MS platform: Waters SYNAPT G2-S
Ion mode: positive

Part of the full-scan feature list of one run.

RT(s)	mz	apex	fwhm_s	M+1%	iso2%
307	301.107	1.3e3	8	-	-
308	225.110	6.2e3	7	14	-
308	241.075	2.3e3	9	-	-
310	240.160	5.3e3	6	-	-
310	280.152	2.2e3	5	-	-
310	147.118	6.9e2	8	-	-
310	527.169	6.4e2	7	-	-
312	271.097	2.5e3	5	-	-
312	447.128	1.8e3	4	-	-
312	374.254	1.6e3	4	-	-
313	362.163	6.6e2	11	-	-
318	505.097	2.6e3	4	-	-
318	308.147	1.7e3	9	-	-
319	447.093	6.9e2	10	-	-
320	211.169	5.4e3	4	-	-
320	175.149	4.2e3	4	-	-
320	121.102	3.4e3	4	-	-
321	443.195	2.2e3	4	-	-
322	225.110	4.6e3	6	-	-
322	241.075	3.4e3	5	-	-
322	247.133	1.5e3	9	-	-
322	301.107	1.4e3	5	-	-
323	301.071	2.6e3	5	-	-
325	291.120	5.6e3	4	-	-
325	221.152	9.9e2	8	-	-
326	223.131	8.6e2	5	-	-
327	259.096	4.9e3	4	-	-
327	527.049	8.7e2	31	-	-
329	310.162	3.8e3	4	-	-
329	270.170	2.2e3	5	-	-
330	339.053	2.3e3	13	-	-
330	372.168	2.2e3	6	-	-
330	727.361	1.7e3	5	-	-
330	198.113	1.4e3	8	-	-
330	287.055	1.2e3	14	-	-
330	367.013	5.6e2	8	-	-
331	323.059	6.4e3	10	18	-
331	279.159	8.8e2	7	-	-
333	235.133	1.8e3	6	-	-
333	372.238	9.3e2	4	-	-
335	361.005	1.8e3	11	-	-
335	133.065	1.3e3	12	-	-
335	107.049	1.2e3	10	-	-
335	421.039	7.3e2	8	-	-
337	301.071	4.5e3	3	-	-
337	243.102	3.6e3	10	-	-
337	123.045	2.8e3	16	-	-
337	195.175	2.4e3	5	-	-
337	137.060	1.5e3	4	-	-
341	209.117	2.6e3	6	-	-
341	263.164	1.4e3	7	-	-
341	236.168	1.2e3	9	-	-
341	235.169	9.0e2	8	-	-
342	121.102	1.6e3	7	-	-
342	175.148	1.1e3	8	-	-
343	266.136	4.0e3	5	-	-
343	226.144	2.6e3	5	-	-
343	293.042	2.5e3	9	-	-
343	133.102	9.8e2	10	-	-
343	123.118	8.2e2	8	-	-
344	221.154	1.9e3	8	-	-
344	151.112	9.8e2	11	-	-
345	279.158	3.0e3	5	-	-
345	315.086	1.8e3	4	-	-
345	109.102	1.8e3	8	-	-
346	394.149	5.8e3	7	24	-
346	237.149	1.3e3	11	-	-
346	219.138	1.2e3	21	-	-
350	1121.016	6.3e3	8	-	-
351	1122.017	8.8e3	5	-	-
351	1059.741	8.7e3	5	-	-
351	1122.252	8.6e3	9	-	-
351	1121.902	8.6e3	4	-	-
351	1192.143	8.2e3	10	-	-
351	1045.683	8.1e3	10	53	-
351	1192.020	8.0e3	5	-	-
351	935.266	7.9e3	4	-	-
351	1059.851	7.7e3	7	-	-
351	1176.266	7.5e3	8	-	-
351	1175.391	6.3e3	10	-	-
351	1172.452	5.9e3	9	-	-
351	1037.916	5.8e3	8	110	-
351	1059.018	5.4e3	7	-	-
352	936.011	8.9e3	7	-	-
352	984.228	8.7e3	8	-	-
352	984.067	8.5e3	6	-	-
352	1045.849	8.5e3	6	-	-
352	1099.258	7.9e3	8	149	-
352	1121.310	7.6e3	12	105	-
352	1058.902	6.7e3	5	-	-
352	890.916	6.6e3	7	131	-
352	1036.018	6.5e3	9	-	-
352	1098.662	6.5e3	10	-	-
352	1176.330	6.4e3	9	-	-
352	1191.204	6.2e3	7	-	-
352	1106.425	6.2e3	7	100	-
353	1191.079	6.8e3	10	-	-
353	1167.326	6.8e3	10	-	-
353	1038.399	6.5e3	10	-	-
353	1038.020	6.4e3	7	179	-
353	1035.614	6.3e3	8	-	-
353	1167.897	6.2e3	7	-	-
353	1107.135	6.1e3	9	-	-
353	1058.961	6.0e3	7	-	-
353	1059.070	5.5e3	8	-	-
353	1175.514	5.0e3	7	-	-
354	1168.133	7.7e3	9	-	-
354	1038.335	7.2e3	8	-	-
354	1107.840	5.9e3	8	-	-
354	1106.601	5.3e3	10	105	-
355	891.298	7.8e3	7	107	-
355	1107.369	7.0e3	10	-	-
355	1168.267	6.9e3	9	-	-
355	1060.019	6.1e3	8	-	-
355	1045.903	6.0e3	8	-	-
355	1192.582	5.3e3	6	-	-
355	1176.830	5.1e3	7	-	-
355	1167.449	5.1e3	10	-	-
355	1192.710	4.9e3	6	-	-
355	1111.898	4.8e3	5	-	-
357	1038.445	8.4e3	5	-	-
357	1167.022	8.4e3	6	-	-
357	1171.141	7.2e3	6	-	-
357	1176.515	6.9e3	9	-	-
357	891.346	6.5e3	6	-	-
357	983.805	6.1e3	5	-	-
357	1175.640	5.4e3	5	105	-
357	1167.265	5.0e3	9	-	-
358	1107.663	7.0e3	9	-	-
366	1168.890	8.0e3	6	-	-
367	1039.105	6.8e3	6	-	-
367	1169.765	4.8e3	4	-	-
368	985.543	4.1e3	10	-	-
370	995.442	8.0e3	8	-	-
370	1166.568	7.7e3	4	-	-
370	1168.511	6.8e3	12	-	-
370	995.071	6.5e3	10	-	-
370	985.378	6.5e3	4	-	-
370	1166.330	5.9e3	10	-	-
371	1169.025	3.2e3	11	-	-
371	397.219	2.8e3	7	-	-
371	1097.795	2.6e3	6	-	-
373	935.706	2.0e3	5	-	-
374	1170.202	9.2e3	7	-	-
374	984.691	6.3e3	7	-	-
374	1168.942	5.1e3	6	-	-
374	982.117	4.3e3	4	-	-
375	936.373	7.1e3	9	-	-
375	933.259	6.3e3	5	-	-
376	1036.568	9.0e3	3	132	-
376	202.123	7.8e3	3	-	-
376	1039.290	6.6e3	6	-	-
376	318.137	6.4e3	4	-	-
378	1101.996	6.8e3	8	-	-
378	1100.139	3.9e3	6	-	-
378	1169.641	2.7e3	6	-	-
378	1101.828	1.8e3	7	-	-
379	1170.451	8.8e3	4	-	-
379	1170.258	8.0e3	4	-	-
379	1166.448	7.5e3	6	-	-
379	1036.682	6.5e3	4	-	-
379	1040.011	5.1e3	4	-	-
379	985.428	2.0e3	9	-	-
380	1112.081	8.1e3	4	-	-
380	1111.961	7.0e3	4	-	-
380	1181.453	1.4e3	15	-	-
381	986.015	1.5e3	11	-	-
381	982.120	1.3e3	11	-	-
381	1040.583	1.2e3	13	-	-
382	982.177	2.2e3	15	-	-
382	982.333	1.7e3	22	-	-
383	984.856	7.2e3	8	-	-
383	985.688	7.1e3	5	-	-
383	1097.904	5.3e3	3	-	-
383	237.149	4.5e3	5	-	-
384	1165.953	9.2e3	7	-	-
384	1181.704	9.2e3	5	169	-
384	1181.520	6.0e3	6	-	-
384	1170.625	5.5e3	10	-	-
384	1181.635	4.9e3	8	-	-
384	1170.699	2.4e3	4	-	-
384	985.496	1.4e3	7	-	-
385	1101.188	9.1e3	7	-	-
385	1040.732	1.3e3	18	-	-
386	1097.833	9.0e3	8	-	-
386	1101.129	7.6e3	9	-	-
386	1100.886	5.6e3	8	-	-
386	933.313	1.5e3	14	-	-
386	301.071	1.1e3	10	-	-
386	1050.407	1.1e3	11	-	-
387	984.791	8.4e3	6	-	-
387	984.951	8.4e3	6	-	-
387	982.386	1.6e3	7	-	-
387	933.209	1.4e3	15	-	-
389	982.435	1.9e3	20	-	-
389	936.458	1.4e3	11	-	-
389	1036.509	1.3e3	14	175	-
390	1181.775	7.2e3	5	-	-
390	982.319	2.9e3	10	-	-
390	1182.152	2.6e3	10	-	-
390	1101.360	2.3e3	5	-	-
390	1039.628	2.2e3	10	-	-
390	1037.072	1.9e3	11	-	-
390	936.511	1.6e3	11	-	-
390	985.481	1.2e3	25	-	-
390	1039.904	1.1e3	9	-	-
391	1050.517	7.8e3	7	-	-
391	1097.656	2.7e3	8	-	-
391	1097.951	2.6e3	16	-	-
391	1039.732	1.3e3	8	-	-
391	1039.958	1.0e3	8	-	-
392	1100.595	8.4e3	4	-	-
392	1166.033	1.2e3	11	-	-
392	462.268	1.1e3	4	-	-
393	984.740	1.7e3	8	-	-
393	1166.283	1.2e3	9	-	-
393	1036.458	1.0e3	7	-	-
393	1182.203	8.9e2	9	-	-
394	1166.584	2.3e3	12	-	-
395	1169.203	2.2e3	14	-	-
395	982.270	1.3e3	11	-	-
396	1100.305	1.9e3	11	-	-
396	1169.636	1.9e3	16	-	-
396	982.220	1.3e3	14	-	-
396	1111.959	7.7e2	8	-	-
397	1166.327	3.8e3	13	-	-
397	1097.893	2.7e3	17	-	-
397	982.382	2.2e3	12	-	-
397	995.436	1.6e3	8	-	-
397	1166.634	1.5e3	18	-	-
397	1037.011	1.3e3	22	-	-
397	984.589	1.0e3	12	-	-
397	1165.887	1.0e3	10	-	-
398	1169.342	6.3e3	7	-	-
398	1170.532	4.2e3	7	-	-
398	1039.673	2.9e3	4	-	-
398	1040.467	2.5e3	7	-	-
398	1169.574	2.3e3	13	-	-
398	1101.896	2.2e3	12	-	-
398	1097.661	2.0e3	12	-	-
398	1112.604	1.2e3	14	-	-
399	1098.016	8.9e3	8	-	-
399	1112.311	8.3e3	5	-	-
399	1050.465	8.0e3	7	-	-
399	1050.643	8.0e3	5	-	-
399	1101.484	7.3e3	4	-	-
399	1100.184	7.3e3	6	-	-
399	1100.655	6.8e3	5	-	-
399	1112.139	6.6e3	6	-	-
399	1097.479	4.6e3	6	-	-
399	935.555	1.1e3	14	-	-
400	1040.347	4.0e3	7	-	-
400	1166.149	2.4e3	8	-	-
400	982.114	1.3e3	18	-	-
401	1169.135	2.4e3	30	-	-
401	1100.788	2.3e3	11	-	-
401	1101.070	1.1e3	11	-	-
402	1166.265	3.2e3	9	-	-
402	219.136	3.1e3	6	-	-
402	1170.392	1.8e3	19	-	-
402	936.464	1.4e3	11	-	-
402	1039.730	1.2e3	13	-	-
404	985.643	6.4e3	8	-	-
404	985.694	5.4e3	6	-	-
404	985.807	5.3e3	7	-	-
404	1101.601	2.6e3	25	-	-
404	1036.789	2.4e3	14	-	-
404	1101.714	1.3e3	8	-	-
404	1100.672	1.1e3	13	-	-
404	1040.009	8.3e2	10	-	-
405	1166.389	7.4e3	5	-	-
405	1181.900	6.4e3	5	-	-
405	1170.576	6.1e3	7	-	-
405	1169.447	4.4e3	11	-	-
405	1170.096	4.0e3	8	-	-
405	1100.363	2.2e3	6	-	-
405	1036.567	1.8e3	14	-	-
405	985.593	1.8e3	18	-	-
405	936.361	1.4e3	12	-	-
405	1040.679	1.2e3	12	-	-
405	1050.571	1.1e3	15	-	-
405	933.157	1.1e3	12	-	-
405	986.012	1.1e3	13	-	-
405	250.177	8.0e2	5	-	-
406	1101.367	2.8e3	17	-	-
406	985.537	2.3e3	11	-	-
406	1170.697	1.4e3	16	-	-
406	984.905	1.2e3	8	-	-
406	1050.625	1.1e3	7	-	-
407	1169.462	1.7e3	6	-	-
407	237.149	1.1e3	5	-	-
407	1050.590	9.6e2	10	-	-
408	1170.639	1.9e3	14	-	-
408	1166.446	1.3e3	18	-	-
408	1169.828	9.5e2	6	-	-
408	982.283	9.1e2	5	-	-
408	1100.243	7.9e2	10	-	-
409	1036.851	1.7e3	7	-	-
409	1039.507	1.6e3	17	-	-
409	1166.502	1.1e3	4	-	-
409	1040.737	1.1e3	10	-	-
409	1100.846	1.0e3	6	-	-
409	1101.128	8.4e2	7	-	-
410	1101.259	1.7e3	4	-	-
411	1181.712	1.6e3	11	-	-
411	1100.437	1.0e3	9	-	-
411	1050.808	9.4e2	13	-	-
411	1097.576	7.3e2	12	-	-
412	1166.016	1.2e3	17	149	-
412	1168.892	8.5e2	8	92	-
413	1097.715	2.0e3	6	-	-
413	1112.081	1.3e3	8	-	-
413	982.434	1.3e3	7	-	-
413	1100.375	9.3e2	9	-	-
413	933.203	7.8e2	7	-	-
413	1050.406	6.9e2	7	-	-
414	1101.657	1.2e3	9	-	-
414	1100.896	1.1e3	11	-	-
414	308.207	5.7e2	13	-	-
416	1101.625	1.2e3	13	-	-
416	1036.632	1.1e3	7	-	-
416	1112.141	6.5e2	10	-	-
418	332.153	1.8e3	8	-	-
418	1169.520	1.1e3	10	-	-
418	1170.403	9.7e2	11	-	-
418	936.711	9.0e2	4	-	-
418	1187.955	5.0e2	8	-	-
419	343.296	3.2e3	4	-	-
419	1169.190	1.2e3	8	-	-
419	1166.028	1.0e3	12	-	-
419	1097.619	7.1e2	18	-	-
419	1170.162	6.4e2	10	-	-
420	1169.270	1.1e3	14	-	-
420	165.128	7.9e2	6	-	-
420	936.513	7.4e2	8	-	-
420	1181.978	5.1e2	10	-	-
421	285.076	2.7e3	5	-	-
422	1100.295	1.1e3	11	-	-
423	1100.358	9.5e2	11	-	-
423	1170.885	4.9e2	6	-	-
424	1039.734	6.2e2	8	106	-
425	1069.558	2.2e3	4	-	-
425	1168.946	5.7e2	10	-	-
426	1170.035	5.3e2	7	-	-
426	1182.021	4.8e2	7	-	-
428	368.280	7.0e3	3	-	-
428	1170.006	6.2e2	5	-	-
428	1101.668	5.4e2	3	-	-
428	1050.523	5.2e2	4	-	-
428	1169.561	4.6e2	6	-	-
429	1039.674	6.4e2	11	-	-
430	1098.015	6.7e2	12	-	-
431	330.173	4.0e2	10	-	-
432	376.259	6.8e3	3	-	-
433	423.235	1.1e3	6	-	-
433	1170.259	6.8e2	7	-	-
433	464.283	5.0e2	9	-	-
433	344.153	4.8e2	21	-	-
434	460.196	1.1e3	3	-	-
434	1170.125	4.7e2	9	-	-
435	383.296	1.1e3	6	-	-
436	384.117	2.9e3	7	18	9
436	390.132	1.3e3	8	-	-
436	444.146	4.5e2	10	-	-
436	402.088	4.1e2	8	-	-
436	729.275	3.4e2	6	-	-
437	179.143	8.1e3	9	13	-
437	368.150	5.1e3	8	15	-
437	406.106	6.8e2	8	-	-
437	221.154	6.8e2	6	-	-
437	452.103	3.9e2	7	-	-
440	336.253	3.8e2	13	-	-
441	357.207	1.8e3	4	-	-
444	119.086	2.0e3	4	-	-
444	350.254	9.6e2	28	-	-
445	351.017	3.6e2	5	-	-
446	219.138	5.9e2	9	-	-
446	237.150	3.6e2	9	-	-
448	285.204	6.5e2	4	-	-
449	144.992	6.1e2	26	-	-
449	972.478	5.2e2	31	-	-
450	329.317	1.8e3	3	-	-
450	186.185	3.8e2	10	-	-
451	268.264	7.6e3	5	-	-
451	337.235	8.2e2	6	-	-
451	351.257	4.3e2	10	-	-
454	346.309	8.2e2	9	-	-
454	105.034	3.8e2	6	-	-
455	323.162	4.3e2	7	-	-
456	307.188	1.3e3	9	18	-
457	244.228	9.5e2	4	-	-
458	175.133	6.9e3	3	-	-
458	103.076	6.3e3	3	-	-
458	359.240	2.2e3	3	-	-
458	375.214	1.8e3	3	-	-
458	337.259	4.5e2	3	-	-
459	518.324	5.6e3	6	-	-
460	974.483	4.1e2	12	-	-
462	277.216	4.8e2	6	-	-
463	346.310	7.1e2	5	-	-
